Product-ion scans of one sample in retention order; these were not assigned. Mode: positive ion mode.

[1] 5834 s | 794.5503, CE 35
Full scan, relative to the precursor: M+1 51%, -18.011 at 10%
m/z 413.3083 1177; 505.4547 4951; 522.7698 947; 525.7119 1025; 545.3592 2207; 627.5775 3286; 645.5698 1053; 732.4004 1733; 758.4730 1572; 776.5446 9999.

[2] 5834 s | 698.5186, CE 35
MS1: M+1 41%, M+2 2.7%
m/z 259.1864 3271; 267.7295 3259; 469.4317 9999; 485.5032 4482; 492.3194 4231; 538.6851 3835; 546.3162 4511; 645.5154 7841; 653.3923 3767; 678.1442 3056.

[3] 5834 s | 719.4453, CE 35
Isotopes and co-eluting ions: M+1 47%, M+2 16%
m/z 254.9217 1749; 351.0741 1941; 499.5956 4065; 548.5536 1857; 559.8400 6157; 593.7593 1730; 620.6835 2281; 630.6874 1671; 675.3929 3086; 701.3135 9999.

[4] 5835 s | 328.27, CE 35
m/z 112.0562 247; 142.8342 502; 214.1734 370; 228.0961 619; 249.2426 440; 250.1823 635; 253.9821 243; 291.8680 311; 309.6664 2210; 310.3386 9999.

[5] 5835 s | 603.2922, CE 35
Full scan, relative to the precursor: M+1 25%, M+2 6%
m/z 176.9801 1067; 195.0114 1171; 269.2695 8217; 316.9834 1395; 447.2750 812; 458.3041 1001; 567.4664 1394; 568.6036 1553; 572.5963 714; 585.3284 9999.

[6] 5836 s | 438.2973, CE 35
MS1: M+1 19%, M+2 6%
m/z 266.3068 432; 284.3014 2817; 395.0702 336; 420.3062 9999; 421.2197 1858.

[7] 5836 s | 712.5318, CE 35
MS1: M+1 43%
m/z 219.1658 1970; 505.3237 3213; 545.4182 9999; 576.7330 2053; 626.7632 1612; 627.4914 3676; 645.6306 5112; 653.6360 6098; 677.3578 1413; 694.2484 1799.

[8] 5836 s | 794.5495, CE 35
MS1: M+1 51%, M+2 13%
m/z 505.4376 5908; 522.7573 3020; 545.5635 7236; 627.5870 3586; 645.3475 4924; 663.4030 3115; 728.4862 2854; 741.7225 3142; 750.4051 2817; 776.4615 9999.

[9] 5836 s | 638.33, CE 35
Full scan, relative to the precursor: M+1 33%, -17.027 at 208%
m/z 327.3826 9999; 328.3235 1839; 384.9406 1991; 475.9885 1628; 566.4753 1955; 577.5707 1450; 602.4698 4030; 606.6655 2168; 619.7066 6879; 620.3115 2890.

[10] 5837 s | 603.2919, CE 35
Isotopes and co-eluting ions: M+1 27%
m/z 269.1654 9999; 287.3358 8207; 317.2977 4204; 390.1625 1045; 465.3696 1348; 511.9808 3374; 553.2136 1341; 571.1754 2666; 585.3148 2374; 586.4538 1450.

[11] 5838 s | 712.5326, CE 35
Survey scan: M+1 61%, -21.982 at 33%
m/z 475.7236 2053; 505.4987 8178; 527.4987 2580; 544.9932 2644; 545.6910 4646; 559.4827 2436; 609.5656 2176; 627.4966 9999; 645.5212 3840; 676.4225 1554.

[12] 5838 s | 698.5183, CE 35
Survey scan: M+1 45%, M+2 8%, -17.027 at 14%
m/z 353.3247 2800; 388.3981 1141; 389.2061 2868; 613.5444 1910; 617.4549 1337; 620.4235 2107; 655.6343 1594; 656.3878 1120; 663.2338 3952; 681.4728 9999.

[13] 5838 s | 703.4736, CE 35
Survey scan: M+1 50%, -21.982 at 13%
m/z 318.2684 1617; 353.3163 9999; 354.4001 2357; 373.1329 1743; 409.4713 6884; 410.4550 1850; 604.6621 1598; 606.4842 1820; 686.4578 5566; 687.5220 3691.

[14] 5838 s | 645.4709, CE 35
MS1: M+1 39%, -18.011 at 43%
m/z 295.2883 868; 351.2931 2649; 464.5097 530; 469.1561 2702; 596.1334 1132; 627.4860 9999.

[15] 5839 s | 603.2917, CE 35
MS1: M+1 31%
m/z 269.2970 8173; 287.2759 4616; 317.0232 2174; 335.3292 1099; 353.1732 723; 361.4440 9999; 441.2653 2697; 545.5059 712; 584.7630 1634; 585.4127 5488.

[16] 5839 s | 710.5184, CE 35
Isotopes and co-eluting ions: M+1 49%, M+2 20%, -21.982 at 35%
m/z 251.1783 2578; 259.1501 2627; 381.2697 2719; 505.0757 9608; 545.0347 2663; 545.6472 7358; 562.6299 2531; 627.6069 4458; 645.5788 9999; 694.6843 4846.

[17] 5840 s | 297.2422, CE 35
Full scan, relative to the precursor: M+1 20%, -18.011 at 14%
m/z 127.0661 166; 138.8495 739; 195.0698 118; 196.9869 740; 257.0979 120; 279.2581 9999.

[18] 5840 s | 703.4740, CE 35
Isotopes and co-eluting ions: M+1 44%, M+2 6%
m/z 336.2288 2734; 353.1887 4831; 354.4317 4836; 393.3993 3720; 409.2869 3637; 545.4990 8861; 546.4990 9999; 547.5234 4089; 603.7522 3593; 604.4658 3650.

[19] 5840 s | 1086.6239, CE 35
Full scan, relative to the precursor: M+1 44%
m/z 356.0464 2206; 478.5760 3313; 530.5151 9999; 603.0405 5559; 717.5269 2016; 718.5129 4097; 798.3843 3860; 825.3137 6327; 838.0648 2712; 1069.2496 3076.

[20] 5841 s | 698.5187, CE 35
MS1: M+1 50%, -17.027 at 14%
m/z 269.1327 2156; 391.3699 2815; 449.4868 3689; 479.4715 2702; 629.8881 2134; 654.3692 4023; 658.2906 2217; 681.0126 9999; 681.7488 2666; 682.6613 2761.

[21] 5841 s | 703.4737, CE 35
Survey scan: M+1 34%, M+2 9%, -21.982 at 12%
m/z 335.3326 4174; 353.2548 9999; 354.4144 2507; 393.1862 2966; 409.2944 9779; 410.2227 3061; 546.6348 5429; 605.6280 2849; 686.7620 3115; 687.5174 2949.

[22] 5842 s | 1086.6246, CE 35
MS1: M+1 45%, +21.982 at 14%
m/z 374.2697 2384; 477.3272 3571; 639.2689 7436; 655.5176 7035; 666.4769 8998; 675.4301 5351; 699.6802 3720; 758.6671 3991; 923.7535 6801; 1068.3038 9999.

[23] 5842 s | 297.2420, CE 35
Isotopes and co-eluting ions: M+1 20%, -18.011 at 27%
m/z 139.0731 1238; 164.9661 162; 197.0711 815; 221.0963 270; 237.2684 287; 239.1533 1586; 241.1895 164; 253.3185 156; 260.9824 313; 279.2028 9999.

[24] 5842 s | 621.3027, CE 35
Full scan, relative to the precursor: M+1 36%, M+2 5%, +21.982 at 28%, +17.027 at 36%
m/z 278.3088 1319; 304.2535 1122; 317.1031 1040; 320.2345 1770; 362.3525 1271; 363.9775 1153; 379.1792 1030; 481.4798 1905; 536.5148 1455; 604.2209 9999.

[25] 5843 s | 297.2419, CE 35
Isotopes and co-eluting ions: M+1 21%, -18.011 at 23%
m/z 139.0536 752; 143.0058 265; 183.0828 536; 197.0813 860; 211.0957 146; 219.0857 287; 221.1495 389; 237.2084 373; 239.1255 1198; 279.2646 9999.

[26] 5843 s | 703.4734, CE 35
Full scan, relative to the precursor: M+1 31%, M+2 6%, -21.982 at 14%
m/z 317.2264 1947; 335.2497 3154; 352.3362 1971; 353.3448 7587; 373.3615 3322; 409.1904 9999; 546.4597 2450; 575.4892 1994; 604.0467 2302; 685.7673 5712.

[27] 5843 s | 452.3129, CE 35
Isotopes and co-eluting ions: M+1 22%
m/z 234.9087 244; 301.3451 411; 375.3481 111; 409.1688 219; 421.3733 1809; 434.3952 9999.

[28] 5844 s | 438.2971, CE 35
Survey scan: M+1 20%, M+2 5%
m/z 258.3212 127; 266.3057 617; 315.2749 394; 362.9857 172; 364.3899 107; 365.3130 295; 396.3118 168; 420.3201 4924; 421.2840 9999; 422.2916 1122.

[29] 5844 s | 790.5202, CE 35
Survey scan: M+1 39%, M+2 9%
m/z 616.0618 2005; 633.3192 4294; 634.2645 1911; 656.5273 1283; 673.3539 1276; 755.5933 3503; 756.5674 5190; 773.6315 2956; 774.6281 9999; 775.5675 1376.

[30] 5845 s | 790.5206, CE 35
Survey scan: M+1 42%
m/z 491.2921 2215; 613.5666 1629; 614.5947 2561; 631.4466 1442; 632.1769 4509; 654.4694 2646; 672.2099 1410; 736.4245 1492; 754.2889 7685; 772.4787 9999.

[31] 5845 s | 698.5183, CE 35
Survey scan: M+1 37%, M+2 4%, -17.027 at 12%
m/z 194.4532 9999; 292.4526 4216; 513.7803 4013; 534.6302 1570; 680.6418 3261.

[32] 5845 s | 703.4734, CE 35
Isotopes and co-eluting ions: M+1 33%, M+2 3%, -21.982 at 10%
m/z 317.0961 3327; 335.2949 2920; 353.2910 9999; 373.3187 7265; 407.2083 4650; 546.6567 6845; 603.6172 3144; 617.5942 4873; 685.6431 7123; 686.7352 4135.

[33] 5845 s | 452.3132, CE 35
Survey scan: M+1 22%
m/z 298.3417 2651; 321.1091 101; 378.4680 215; 384.9363 134; 409.2542 431; 421.2104 1285; 434.3789 9999.

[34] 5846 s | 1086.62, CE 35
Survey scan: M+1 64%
m/z 477.5037 1411; 590.8196 4365; 634.4064 2851; 739.7950 3757; 811.7362 3217; 844.0331 2595; 847.2942 4907; 965.4469 2666; 1068.6445 9999.

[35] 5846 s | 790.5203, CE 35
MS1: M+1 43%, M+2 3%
m/z 491.5093 788; 613.7979 1675; 614.4548 2044; 631.8950 6430; 632.6982 561; 649.6024 1211; 654.4774 1802; 672.3784 1152; 754.3482 7328; 772.3864 9999.

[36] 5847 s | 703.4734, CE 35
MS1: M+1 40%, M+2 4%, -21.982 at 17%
m/z 317.2924 2573; 335.2718 1698; 351.2965 2846; 353.3754 7670; 373.3273 4816; 409.3321 9999; 545.4679 3471; 603.5338 7792; 685.5303 8861; 686.4130 1858.

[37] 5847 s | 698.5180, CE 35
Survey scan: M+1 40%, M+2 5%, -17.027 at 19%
m/z 419.3575 3296; 423.4664 4331; 489.4281 3747; 505.6173 7162; 585.4258 4626; 653.3447 4284; 662.3701 4455; 679.5350 3501; 680.5544 9999; 681.3222 8207.

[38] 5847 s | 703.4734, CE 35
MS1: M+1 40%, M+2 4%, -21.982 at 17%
m/z 335.3961 2355; 353.3790 9989; 391.3987 1603; 407.2678 2292; 409.4530 9999; 545.4429 4758; 546.2639 1780; 603.4857 2475; 686.1958 4138; 687.3535 2187.

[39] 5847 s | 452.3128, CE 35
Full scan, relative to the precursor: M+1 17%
m/z 378.3002 250; 403.0657 104; 409.2757 169; 421.1618 601; 434.4006 9999.

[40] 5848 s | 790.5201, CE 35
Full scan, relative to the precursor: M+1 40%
m/z 491.3433 1528; 613.4738 1557; 614.4348 2783; 631.4603 1404; 632.2591 5463; 654.5156 3564; 672.3121 2522; 736.2974 1139; 754.3503 7953; 772.3564 9999.

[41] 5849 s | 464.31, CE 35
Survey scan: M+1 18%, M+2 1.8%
m/z 310.3574 3264; 390.3855 197; 446.3198 9999.

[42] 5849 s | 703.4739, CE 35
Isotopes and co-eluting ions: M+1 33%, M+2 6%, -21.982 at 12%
m/z 317.1271 3366; 351.2171 3523; 353.3282 9999; 373.3683 6303; 409.4088 8529; 545.3763 8193; 589.5146 3625; 603.4964 5449; 616.5765 2583; 685.4957 7690.

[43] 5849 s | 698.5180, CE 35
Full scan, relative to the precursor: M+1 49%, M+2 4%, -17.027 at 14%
m/z 383.9944 6664; 396.3857 4648; 536.1962 4189; 600.8249 3664; 645.5328 3476; 680.7070 6186; 681.6299 9999.

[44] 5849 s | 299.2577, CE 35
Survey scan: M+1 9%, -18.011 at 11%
m/z 94.9141 157; 185.0270 146; 223.1392 207; 237.7704 142; 281.1948 9999; 282.3357 154.

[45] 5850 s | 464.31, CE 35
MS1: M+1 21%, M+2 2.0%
m/z 292.3578 420; 310.3644 2822; 390.3436 178; 446.3265 9999.

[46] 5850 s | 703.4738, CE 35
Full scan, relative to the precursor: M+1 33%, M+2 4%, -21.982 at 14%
m/z 353.1371 8813; 391.4130 2571; 409.4135 9999; 545.3652 5693; 585.6718 2224; 603.2172 2450; 604.5425 2187; 684.7386 2524; 685.5934 3154; 686.4684 2483.

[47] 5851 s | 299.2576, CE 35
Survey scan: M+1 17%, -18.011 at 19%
m/z 211.1303 170; 240.8067 110; 263.0968 563; 281.1472 9999.

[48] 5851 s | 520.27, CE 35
m/z 264.9766 174; 293.2253 321; 333.3596 102; 368.7850 1016; 383.1047 714; 407.3400 213; 435.4117 141; 489.1517 9999; 502.3972 527; 503.7327 244.

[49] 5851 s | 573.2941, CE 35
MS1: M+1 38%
m/z 265.2197 211; 288.1677 343; 397.2258 390; 442.0244 375; 445.3849 615; 489.2217 9999; 523.1042 201; 523.8596 248; 555.2992 537; 556.3741 664.

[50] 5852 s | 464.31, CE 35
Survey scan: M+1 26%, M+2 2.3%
m/z 310.3391 2917; 390.2481 220; 421.1756 105; 446.3062 9999.

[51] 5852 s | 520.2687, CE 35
m/z 184.0352 257; 281.1804 123; 293.1426 428; 296.1517 107; 369.1293 1077; 383.2024 668; 459.1995 164; 471.3701 177; 489.1732 9999; 502.4387 992.

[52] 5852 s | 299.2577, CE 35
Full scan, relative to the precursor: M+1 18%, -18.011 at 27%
m/z 241.0628 152; 263.3179 359; 281.1630 9999.

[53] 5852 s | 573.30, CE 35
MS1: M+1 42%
m/z 249.0880 501; 369.0248 987; 383.2849 764; 447.3205 382; 468.4364 392; 489.0412 9999; 489.6965 597; 526.8162 402; 554.2597 1214; 555.6560 640.

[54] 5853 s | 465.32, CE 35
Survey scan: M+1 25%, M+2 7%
m/z 172.9714 235; 295.2234 165; 311.3122 2408; 390.3582 164; 391.2954 118; 429.6953 195; 446.5172 1295; 447.3368 9999.

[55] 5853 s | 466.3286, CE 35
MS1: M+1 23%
m/z 215.1628 146; 312.2819 268; 323.2772 219; 335.6771 145; 422.7204 124; 423.3376 2214; 447.7261 2218; 448.3690 9999; 449.4386 207.

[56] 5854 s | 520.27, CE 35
m/z 184.1914 103; 249.1478 107; 293.1458 443; 369.1181 1124; 383.1312 523; 489.1705 9999; 501.5973 154; 502.4218 800.

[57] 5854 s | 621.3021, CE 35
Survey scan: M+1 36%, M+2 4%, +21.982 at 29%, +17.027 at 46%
m/z 361.4397 6742; 417.4122 2142; 439.2823 2090; 480.5331 2614; 489.3159 2378; 490.2597 3542; 576.4381 3027; 602.7421 7031; 603.3743 9999; 604.1188 2759.

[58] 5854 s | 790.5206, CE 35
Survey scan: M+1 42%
m/z 614.4955 2427; 632.4842 4917; 633.3806 2580; 654.4266 3093; 655.4470 4087; 672.2357 2505; 754.4594 6078; 755.5093 8354; 772.4448 7524; 773.3954 9999.

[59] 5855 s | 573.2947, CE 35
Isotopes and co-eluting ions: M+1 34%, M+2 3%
m/z 165.1275 345; 244.1272 522; 293.1114 261; 369.0383 998; 383.1337 985; 421.3392 381; 447.0118 310; 489.1360 9999; 528.5805 318; 555.1638 1050.

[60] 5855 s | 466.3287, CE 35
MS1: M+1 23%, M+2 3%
m/z 163.1985 256; 173.0316 153; 195.1822 100; 311.3639 341; 423.1909 2314; 431.0821 132; 435.4749 164; 447.5079 1957; 448.2583 9999.

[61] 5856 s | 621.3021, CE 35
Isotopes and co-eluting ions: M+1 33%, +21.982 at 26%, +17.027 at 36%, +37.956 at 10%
m/z 329.0419 2082; 361.2371 5170; 391.1298 1399; 393.6863 1960; 484.4107 1732; 490.0996 4272; 500.9870 1986; 594.1549 1772; 602.9011 9999; 603.7928 1535.

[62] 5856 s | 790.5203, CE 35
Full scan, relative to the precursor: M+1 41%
m/z 614.5156 1638; 632.2953 4697; 633.3715 2805; 654.4883 3506; 655.4933 4338; 673.1512 2910; 754.4988 2434; 755.4097 7284; 772.5338 3222; 773.4091 9999.

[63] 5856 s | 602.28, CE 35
m/z 477.9698 1422; 489.1677 1898; 524.0381 709; 541.9875 4035; 545.3311 978; 554.5812 422; 583.3013 1005; 584.2869 9999; 585.7084 1318.

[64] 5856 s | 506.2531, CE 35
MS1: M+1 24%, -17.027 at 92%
m/z 225.0646 269; 277.2876 670; 284.1908 366; 368.8192 377; 414.8053 210; 419.0894 225; 446.7922 250; 487.3642 793; 488.3638 1656; 489.0653 9999.

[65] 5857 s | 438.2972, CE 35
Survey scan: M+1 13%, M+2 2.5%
m/z 284.3176 2632; 364.3782 192; 395.0946 290; 420.3156 9999; 421.0894 289.

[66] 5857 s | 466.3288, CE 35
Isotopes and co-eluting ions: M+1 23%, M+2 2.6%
m/z 172.9267 127; 228.9480 145; 250.9868 120; 254.8640 144; 310.3155 237; 311.8072 278; 404.8837 148; 423.2383 2197; 447.4373 719; 448.2351 9999.

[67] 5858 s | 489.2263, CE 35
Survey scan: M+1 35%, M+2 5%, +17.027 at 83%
m/z 209.2301 1048; 228.8749 1538; 265.1640 2285; 293.1000 3249; 369.2105 3510; 383.2171 9999; 427.4967 2427; 445.1840 1399; 453.1213 1612; 471.4623 3195.

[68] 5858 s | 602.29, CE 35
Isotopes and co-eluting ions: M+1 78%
m/z 264.1742 3393; 287.1395 1938; 326.9839 2685; 399.3769 3108; 439.4286 2120; 489.1389 9999; 557.7696 4748; 567.2667 1974; 583.7629 6147; 584.5516 6083.

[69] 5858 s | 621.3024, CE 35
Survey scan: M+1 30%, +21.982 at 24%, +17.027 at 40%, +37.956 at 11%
m/z 361.3760 5341; 425.2830 1576; 466.5645 1612; 489.2495 4426; 490.3031 4936; 547.1977 1631; 559.1998 1616; 575.7159 1365; 585.3636 2697; 603.0834 9999.

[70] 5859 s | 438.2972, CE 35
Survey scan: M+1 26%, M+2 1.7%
m/z 395.1071 298; 420.3221 9999; 421.2482 198.

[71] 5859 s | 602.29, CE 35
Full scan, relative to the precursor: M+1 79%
m/z 209.1403 4052; 225.1812 7074; 410.9254 9999; 413.0752 6381; 489.3585 6894; 537.7857 3808; 547.6618 4873; 571.0805 9101; 572.5397 4392; 583.8921 6913.

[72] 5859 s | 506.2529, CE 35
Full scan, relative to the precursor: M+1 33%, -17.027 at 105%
m/z 223.0589 185; 277.3183 651; 293.1630 204; 367.3706 159; 369.0262 216; 470.5565 310; 487.4869 492; 488.5080 976; 489.1158 9999; 489.7884 199.

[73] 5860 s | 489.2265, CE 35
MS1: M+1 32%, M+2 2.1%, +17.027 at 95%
m/z 203.0445 1523; 229.0536 4023; 247.1090 1289; 265.1028 1443; 293.0826 8007; 369.0988 6030; 383.1845 9999; 427.2059 4602; 445.3186 3379; 471.2949 3552.

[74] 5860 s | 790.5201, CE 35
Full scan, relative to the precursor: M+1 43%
m/z 614.5368 870; 632.1834 1976; 633.2675 2186; 654.5470 831; 655.4711 3300; 672.3726 1197; 673.3207 3266; 755.0092 1947; 755.7692 1881; 773.2652 9999.

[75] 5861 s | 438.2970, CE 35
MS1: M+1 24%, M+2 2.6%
m/z 284.3174 2898; 364.3423 184; 395.0004 350; 420.3302 9999; 421.3883 115.

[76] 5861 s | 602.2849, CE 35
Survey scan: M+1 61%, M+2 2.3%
m/z 203.0991 743; 259.1426 1186; 287.3011 6371; 317.1362 2347; 335.1037 1128; 361.2609 9999; 441.2069 2478; 489.2821 2817; 518.3958 866; 585.3855 4511.

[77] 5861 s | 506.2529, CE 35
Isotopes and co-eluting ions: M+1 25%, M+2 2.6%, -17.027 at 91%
m/z 277.2343 183; 295.3205 247; 296.1675 181; 391.2792 150; 404.4177 165; 431.4551 198; 457.3307 335; 475.3155 334; 489.0347 9999; 496.8622 190.

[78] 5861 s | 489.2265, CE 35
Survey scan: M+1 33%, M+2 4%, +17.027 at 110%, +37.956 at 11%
m/z 209.1269 1019; 229.0271 4663; 247.1474 1571; 293.2060 7323; 369.1873 4729; 383.1506 9999; 397.3508 979; 427.1744 1859; 446.4924 978; 471.2933 4270.

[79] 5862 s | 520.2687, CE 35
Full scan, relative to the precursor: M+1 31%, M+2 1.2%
m/z 225.0396 198; 270.9861 230; 294.1472 304; 349.1013 311; 369.0740 375; 370.1962 1103; 383.2870 430; 489.6931 4748; 490.3718 9999; 502.9053 971.

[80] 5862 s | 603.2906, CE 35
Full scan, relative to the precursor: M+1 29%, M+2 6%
m/z 269.3387 5292; 287.3569 5014; 299.2233 673; 317.2502 1457; 335.2164 1260; 361.3870 9999; 441.3843 2002; 449.4313 2258; 489.1695 2469; 585.2863 5410.

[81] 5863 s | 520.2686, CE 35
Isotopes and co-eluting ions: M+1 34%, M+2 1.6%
m/z 249.1474 162; 292.8677 337; 309.0985 234; 369.1516 667; 370.1603 867; 377.2847 202; 384.0551 301; 489.4987 3374; 490.2730 9999; 503.5581 315.

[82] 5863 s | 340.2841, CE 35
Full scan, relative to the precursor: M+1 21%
m/z 121.0006 1864; 149.0484 3498; 179.1254 2607; 189.1165 2472; 193.0412 3681; 203.0509 1554; 206.9015 1655; 263.2776 9999; 280.3214 7045; 309.2736 2425.

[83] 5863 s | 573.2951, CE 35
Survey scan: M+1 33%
m/z 369.0251 304; 370.0677 389; 383.0665 264; 449.4936 316; 489.1495 9086; 490.1548 9999; 497.3421 286; 529.5196 440; 555.4650 629; 556.6636 541.

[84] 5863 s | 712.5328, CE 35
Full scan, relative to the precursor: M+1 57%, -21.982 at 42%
m/z 505.4377 8949; 523.5670 2092; 545.2008 9999; 558.4282 1731; 609.4859 3420; 627.5184 8910; 645.4805 8900; 663.2867 3410; 693.8251 2380; 694.6536 2629.

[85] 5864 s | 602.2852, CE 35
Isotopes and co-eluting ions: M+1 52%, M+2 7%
m/z 188.8844 2477; 269.3225 8393; 315.1226 1440; 317.2276 1415; 335.0428 2248; 361.3484 9999; 441.3196 4858; 443.4774 1286; 490.1783 4797; 585.1434 5092.

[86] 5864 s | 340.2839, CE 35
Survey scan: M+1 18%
m/z 108.9799 646; 149.0747 710; 175.1642 584; 181.0713 834; 245.1666 3481; 263.2331 9848; 280.2867 4194; 298.3360 8525; 304.2284 591; 322.2936 9999.

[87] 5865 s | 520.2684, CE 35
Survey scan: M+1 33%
m/z 184.1103 335; 293.2036 348; 369.0679 502; 370.1661 848; 383.3467 177; 384.2163 398; 489.3616 4687; 490.3120 9999; 502.4137 1361; 503.5222 681.

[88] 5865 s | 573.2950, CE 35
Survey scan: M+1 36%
m/z 279.2726 425; 293.1172 650; 358.4053 428; 370.2781 390; 450.9828 437; 483.8876 473; 488.9597 2191; 489.5739 2956; 490.2695 9999; 524.4550 460.

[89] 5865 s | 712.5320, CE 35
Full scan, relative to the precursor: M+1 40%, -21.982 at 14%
m/z 439.1615 1229; 505.5052 9999; 507.3749 2617; 529.4123 1477; 545.5736 5922; 591.5624 2175; 627.4048 9423; 645.2596 7236; 677.3309 2489; 694.3785 4133.

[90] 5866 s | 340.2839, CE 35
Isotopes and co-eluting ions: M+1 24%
m/z 149.1348 919; 151.0648 690; 179.1592 679; 189.0607 716; 245.2455 4194; 263.2160 8627; 280.3401 5161; 298.3450 9999; 304.2267 810; 322.2856 9213.

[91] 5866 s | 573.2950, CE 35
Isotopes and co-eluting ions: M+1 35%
m/z 278.8552 686; 394.7128 627; 488.2391 857; 488.9321 2440; 490.0668 9999; 501.5798 1639; 502.9131 610; 537.6817 503; 555.5510 682; 556.4815 1022.

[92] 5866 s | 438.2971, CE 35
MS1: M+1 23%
m/z 364.3960 143; 365.3828 130; 395.1014 129; 420.2942 9999; 421.3232 3962; 422.2959 123.

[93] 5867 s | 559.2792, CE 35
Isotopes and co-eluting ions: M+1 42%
m/z 165.9761 451; 373.2140 597; 449.3054 401; 489.1555 9999; 497.4777 460; 503.5744 750; 509.1705 554; 513.4338 2793; 541.4149 2798; 542.3532 569.

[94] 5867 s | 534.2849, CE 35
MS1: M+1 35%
m/z 249.0040 192; 265.2144 122; 339.4169 113; 369.1268 775; 383.1501 710; 471.3961 113; 489.1638 9999; 489.7715 120; 515.3185 696; 516.2686 727.

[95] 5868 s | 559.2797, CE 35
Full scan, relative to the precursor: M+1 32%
m/z 224.8512 336; 263.2646 342; 383.1760 547; 394.2872 313; 434.2689 334; 437.4355 425; 489.1131 9999; 513.5624 1173; 527.9988 260; 541.4462 562.

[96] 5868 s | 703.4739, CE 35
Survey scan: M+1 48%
m/z 317.1718 3874; 353.3721 7138; 409.3940 9999; 545.5034 6493; 589.5422 2568; 603.6306 4567; 604.6134 2484; 685.6408 3044; 686.5579 4338; 687.6461 2585.

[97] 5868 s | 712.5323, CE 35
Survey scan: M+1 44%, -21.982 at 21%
m/z 443.5045 1416; 505.4718 9081; 507.2393 1656; 545.5231 7802; 563.5474 1346; 626.3966 1297; 627.4633 9999; 645.4114 9071; 653.5378 1880; 663.6136 1514.

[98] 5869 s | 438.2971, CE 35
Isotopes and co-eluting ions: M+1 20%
m/z 266.3012 521; 285.3297 1648; 396.3854 181; 420.3826 9999; 421.3216 7538.

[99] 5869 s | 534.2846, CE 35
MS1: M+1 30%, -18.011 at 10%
m/z 293.1232 697; 354.4300 173; 369.0330 937; 383.2160 483; 393.4735 117; 489.1290 9999; 506.5845 135; 515.1137 659; 516.3889 237; 517.6796 106.

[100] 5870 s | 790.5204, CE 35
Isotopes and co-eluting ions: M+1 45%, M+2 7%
m/z 531.5301 2077; 614.5712 1774; 631.5469 1683; 632.3554 2805; 649.4623 1114; 654.5739 7079; 672.3831 3188; 736.4335 1450; 754.5095 7675; 772.3406 9999.

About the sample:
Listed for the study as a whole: food metagenome, blank sample
Instrument: LTQ-FT (Thermo Fisher Scientific)
Sample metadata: food: Pork hum; organism: food metagenome
Project: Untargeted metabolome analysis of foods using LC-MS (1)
